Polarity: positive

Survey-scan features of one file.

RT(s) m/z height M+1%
993 549.477 2.9e1 -
993 653.626 2.3e1 -
993 597.581 2.2e1 -
993 615.112 2.1e1 -
994 229.138 3.5e1 -
994 512.481 3.3e1 -
994 700.637 2.3e1 -
994 558.467 2.0e1 -
994 478.403 1.4e1 -
994 538.500 5.3e1 -
994 621.572 3.8e1 -
994 661.581 3.3e1 -
994 510.468 3.2e1 -
994 629.523 2.2e1 -
994 571.472 1.8e1 -
994 740.678 1.5e1 -
994 391.273 1.4e1 -
995 573.409 6.9e1 -
995 550.489 6.5e1 -
995 593.526 4.5e1 -
995 682.575 2.6e1 -
995 598.450 2.4e1 -
995 698.600 2.2e1 -
995 170.098 1.5e1 -
995 607.550 4.4e1 -
995 265.956 4.3e1 -
995 652.612 4.3e1 -
995 589.505 3.8e1 -
995 704.633 3.4e1 -
995 496.456 2.6e1 -
995 102.091 2.2e1 -
995 625.613 2.0e1 -
995 419.301 1.8e1 -
995 430.893 1.5e1 -
996 622.589 6.5e1 -
996 632.560 5.8e1 -
996 562.493 5.1e1 -
996 630.546 4.4e1 -
996 569.540 2.9e1 -
996 443.318 2.2e1 -
996 139.993 1.5e1 -
996 580.534 8.2e1 -
996 622.578 6.3e1 -
996 648.593 5.7e1 -
996 485.350 5.5e1 -
996 550.500 5.0e1 -
996 664.624 4.3e1 -
996 605.526 4.2e1 -
996 603.519 3.6e1 -
996 672.593 3.4e1 -
996 601.504 2.8e1 -
996 586.486 2.6e1 -
996 571.464 2.3e1 -
996 696.602 1.9e1 -
997 552.504 5.4e1 -
997 609.566 5.1e1 -
997 616.537 4.7e1 -
997 602.516 4.7e1 -
997 579.532 3.7e1 -
997 567.529 3.6e1 -
997 541.504 2.0e1 -
998 646.578 5.8e1 -
998 588.505 4.9e1 -
998 273.159 4.0e1 -
998 661.590 3.3e1 -
998 546.465 2.5e1 -
998 620.567 8.1e1 -
998 598.577 2.7e1 -
998 102.134 2.5e1 -
998 507.428 1.5e1 -
999 606.553 8.0e1 -
999 525.479 2.4e1 -
999 542.517 2.1e1 -
999 149.935 1.4e1 -
999 561.481 2.3e1 -
999 515.345 2.0e1 -
999 533.458 1.7e1 -
1000 167.034 4.9e1 -
1000 550.490 4.9e1 -
1000 304.964 2.5e1 -
1001 692.617 3.1e1 -
1001 582.565 5.5e1 -
1001 691.638 2.2e1 -
1001 716.636 1.9e1 -
1001 513.497 1.5e1 -
1002 614.504 5.1e1 -
1002 617.538 3.5e1 -
1002 686.613 3.0e1 -
1002 182.190 2.5e1 -
1002 611.146 1.4e1 -
1002 578.520 6.7e1 -
1002 621.555 3.8e1 -
1002 603.526 3.5e1 -
1002 649.593 3.3e1 -
1002 555.529 2.6e1 -
1002 469.895 2.0e1 -
1002 663.446 1.5e1 -
1002 545.435 1.4e1 -
1003 616.532 5.0e1 -
1003 656.566 3.4e1 -
1003 628.534 3.4e1 -
1003 669.564 1.8e1 -
1003 539.493 1.7e1 -
1003 618.549 6.6e1 -
1003 632.568 5.6e1 -
1003 215.125 3.0e1 -
1003 684.588 2.6e1 -
1004 577.513 4.1e1 -
1004 637.588 3.2e1 -
1004 597.564 2.8e1 -
1004 217.100 1.7e1 -
1004 590.517 5.0e1 -
1004 678.639 5.0e1 -
1004 554.525 4.7e1 -
1004 623.585 4.5e1 -
1004 615.523 3.2e1 -
1004 589.511 3.1e1 -
1004 457.285 2.1e1 -
1004 102.131 1.9e1 -
1004 643.542 1.9e1 -
1004 257.121 1.5e1 -
1004 259.145 1.4e1 -
1005 552.504 5.6e1 -
1005 550.505 5.2e1 -
1005 658.578 4.7e1 -
1005 688.625 3.8e1 -
1005 548.481 3.6e1 -
1005 588.511 3.5e1 -
1005 129.989 3.4e1 -
1005 700.617 3.1e1 -
1005 541.522 2.1e1 -
1005 650.614 5.5e1 -
1005 229.137 3.7e1 -
1005 728.635 2.3e1 -
1005 146.987 2.2e1 -
1005 507.430 1.5e1 -
1006 608.565 7.4e1 -
1006 621.566 3.8e1 -
1006 565.512 3.5e1 -
1006 706.690 3.0e1 -
1006 712.620 1.6e1 -
1006 660.600 5.1e1 -
1006 304.958 2.6e1 -
1006 570.552 2.5e1 -
1006 571.453 1.8e1 -
1006 338.318 1.7e1 -
1007 676.611 3.8e1 -
1007 677.626 3.5e1 -
1007 534.468 3.4e1 -
1007 551.504 2.9e1 -
1007 583.561 2.9e1 -
1007 546.460 2.6e1 -
1007 629.521 2.1e1 -
1007 250.168 1.7e1 -
1007 624.592 5.2e1 -
1007 593.539 4.7e1 -
1007 524.483 4.5e1 -
1007 684.599 2.3e1 -
1008 562.499 5.1e1 -
1008 536.482 4.7e1 -
1008 539.135 3.6e1 -
1008 560.471 3.0e1 -
1008 573.478 2.6e1 -
1008 510.468 2.5e1 -
1008 597.581 2.3e1 -
1008 542.087 5.7e1 -
1008 621.405 3.7e1 -
1008 609.569 3.5e1 -
1008 599.467 2.6e1 -
1008 544.093 2.4e1 -
1008 496.451 2.4e1 -
1008 659.561 2.1e1 -
1009 590.516 6.5e1 -
1009 526.494 3.2e1 -
1009 600.504 3.1e1 -
1009 643.536 2.5e1 -
1009 519.108 1.6e1 -
1009 731.660 1.5e1 -
1009 622.576 6.5e1 -
1009 636.591 5.7e1 -
1009 522.462 4.1e1 -
1009 674.606 3.9e1 -
1009 570.538 2.5e1 -
1009 693.658 1.6e1 -
1009 513.478 1.4e1 -
1010 548.472 3.4e1 -
1010 572.468 2.5e1 -
1010 765.423 2.2e1 -
1010 655.547 1.9e1 -
1010 580.540 7.5e1 -
1010 634.579 7.3e1 -
1010 596.561 6.3e1 -
1010 646.581 5.9e1 50
1010 698.607 2.0e1 -
1011 554.525 4.6e1 -
1011 607.551 4.5e1 -
1011 574.490 4.1e1 -
1011 540.506 3.8e1 -
1011 656.575 3.0e1 -
1011 694.649 2.4e1 -
1011 182.184 1.9e1 -
1011 632.558 5.6e1 -
1011 664.627 4.6e1 -
1011 560.473 2.9e1 -
1011 570.441 1.6e1 -
1011 575.373 1.4e1 -
1012 660.587 5.4e1 -
1012 565.505 3.9e1 -
1012 591.522 3.8e1 -
1012 567.523 3.7e1 -
1012 559.447 2.2e1 -
1012 696.634 1.9e1 -
1012 719.666 1.8e1 -
1012 606.545 7.9e1 -
1012 618.557 6.3e1 -
1012 552.508 5.6e1 -
1012 638.597 5.3e1 -
1012 534.472 3.0e1 -
1012 706.649 2.8e1 -
1012 146.984 2.7e1 -
1012 714.634 2.3e1 -
1012 517.417 1.5e1 -
1012 500.479 1.5e1 -
1012 483.434 1.4e1 -
1013 548.482 3.7e1 -
1013 129.994 2.9e1 -
1013 570.563 2.6e1 -
1013 594.554 7.9e1 -
1013 604.538 6.7e1 -
1013 550.496 5.1e1 -
1013 602.530 5.0e1 -
1013 616.520 4.4e1 -
1013 494.436 2.9e1 -
1013 146.980 2.4e1 -
1013 186.150 1.8e1 -
1013 720.696 1.5e1 -
1014 636.593 6.4e1 -
1014 564.516 6.2e1 -
1014 538.500 5.9e1 -
1014 676.621 4.8e1 -
1014 649.595 3.2e1 -
1014 587.488 3.2e1 -
1014 586.502 2.6e1 -
1014 631.552 2.4e1 -
1014 644.579 5.8e1 -
1014 588.502 4.8e1 -
1014 579.522 4.5e1 -
1014 532.430 4.1e1 -
1014 522.468 3.7e1 -
1014 651.597 3.5e1 -
1014 584.565 2.4e1 -
1014 523.469 2.1e1 -
1015 568.538 6.4e1 -
1015 590.526 5.7e1 -
1015 610.576 5.7e1 -
1015 562.490 5.0e1 -
1015 158.966 4.2e1 -
1015 603.516 3.8e1 -
1015 524.476 3.7e1 -
1015 102.131 3.3e1 -
1015 506.436 2.0e1 -
1015 480.414 1.8e1 -
1015 662.615 6.5e1 38
1015 635.571 4.4e1 -
1015 539.491 3.2e1 -
1015 182.189 2.8e1 -
1015 597.572 2.8e1 -
1015 556.540 2.8e1 -
1015 569.533 2.7e1 -
1015 528.509 1.5e1 -
1015 758.674 1.4e1 -
1016 618.548 6.9e1 -
1016 648.599 6.5e1 -
1016 226.947 5.2e1 -
1016 666.624 4.5e1 -
1016 690.625 4.2e1 -
1016 575.489 3.4e1 -
1016 665.618 3.1e1 -
1016 229.134 3.1e1 -
1016 391.263 3.0e1 -
1016 362.910 1.9e1 -
1016 578.518 7.2e1 -
1016 650.600 6.9e1 -
1016 616.538 5.6e1 -
1016 652.615 4.9e1 -
1016 593.538 4.1e1 -
1016 611.577 2.6e1 -
1016 558.458 2.6e1 -
1016 469.903 2.4e1 -
1017 658.579 4.6e1 -
1017 600.497 3.0e1 -
1017 555.523 2.4e1 -
1017 520.450 3.2e1 -
1017 670.570 2.7e1 -
1017 769.422 1.8e1 -
1018 661.590 2.9e1 -
1018 604.534 4.7e1 -
1018 643.547 2.6e1 -
1018 103.963 2.0e1 -
1019 284.172 7.7e1 -
1019 975.475 4.1e1 -
1019 431.300 3.6e1 -
1019 422.280 1.5e1 -
1020 1275.806 5.0e1 -
1020 268.259 4.9e1 -
1020 251.176 7.9e1 -
1020 392.293 5.8e1 -
1020 193.154 4.3e1 -
1020 249.163 4.2e1 -
1020 211.168 4.1e1 -
1020 304.293 3.7e1 -
1020 390.279 3.4e1 -
1020 175.150 3.1e1 -
1020 976.500 2.6e1 -
1020 1024.594 2.0e1 -
1021 284.175 7.2e1 -
1021 649.601 7.2e1 -
1021 376.301 5.9e1 -
1021 821.481 2.9e1 -
1021 1127.374 2.9e1 59
1021 625.477 1.9e1 -
1021 1898.010 1.4e1 -
1021 1066.490 4.0e1 -
1021 779.423 3.5e1 -
1021 895.430 2.8e1 -
1021 570.443 2.7e1 -
1022 621.402 4.7e1 -
1022 1067.470 3.9e1 -
1022 617.522 3.6e1 -
1022 1095.448 2.8e1 -
1022 995.429 2.5e1 -
1022 571.438 2.4e1 -
1022 535.464 2.2e1 -
1022 621.565 5.2e1 -
1022 593.373 5.1e1 -
1022 540.500 5.0e1 -
1022 601.490 3.8e1 -
1022 512.477 3.7e1 -
1022 625.597 3.4e1 -
1022 487.336 3.1e1 -
1022 471.290 2.1e1 -
1022 541.523 1.9e1 -
1023 582.547 7.8e1 -
1023 672.591 4.7e1 -
1023 915.388 4.3e1 -
1023 628.520 4.3e1 -
1023 567.518 3.9e1 -
1023 510.463 3.4e1 -
1023 586.495 3.3e1 -
1023 645.563 3.0e1 -
1023 910.416 2.2e1 -
1023 927.409 1.9e1 -
1023 965.475 1.7e1 -
1023 393.286 1.4e1 -
1023 894.419 6.1e1 -
1023 581.534 5.1e1 -
1023 539.504 4.9e1 -
1023 534.472 4.6e1 -
1023 1066.471 4.4e1 -
1023 600.506 4.2e1 -
1023 665.632 3.3e1 -
1023 663.622 3.0e1 -
1023 399.288 2.8e1 -
1023 547.447 2.4e1 -
1023 359.224 1.6e1 -
1024 576.509 8.1e1 -
1024 660.596 6.5e1 -
1024 605.537 4.8e1 -
1024 561.475 2.9e1 -
1024 929.463 2.4e1 -
1024 848.427 1.9e1 -
1024 564.502 7.6e1 -
1024 568.539 7.5e1 -
1024 664.616 5.8e1 -
1024 563.479 5.2e1 -
1024 854.388 5.1e1 -
1024 583.560 3.9e1 -
1024 182.185 2.9e1 -
1024 673.598 2.2e1 -
1024 726.626 1.5e1 -
1025 624.590 7.0e1 -
1025 686.592 5.2e1 -
1025 702.636 4.6e1 -
1025 532.456 3.3e1 -
1025 102.133 3.1e1 -
1025 520.447 2.9e1 -
1025 186.149 2.6e1 -
1025 102.095 2.1e1 -
1025 401.917 1.8e1 -
1025 259.137 1.6e1 -
1025 644.560 6.2e1 -
1025 664.418 4.1e1 -
1025 539.493 3.8e1 -
1025 597.582 2.6e1 -
1025 537.877 2.0e1 -
1025 527.503 1.5e1 -
1026 690.627 5.3e1 -
1026 680.643 4.6e1 -
1026 635.582 4.5e1 -
1026 684.602 2.5e1 -
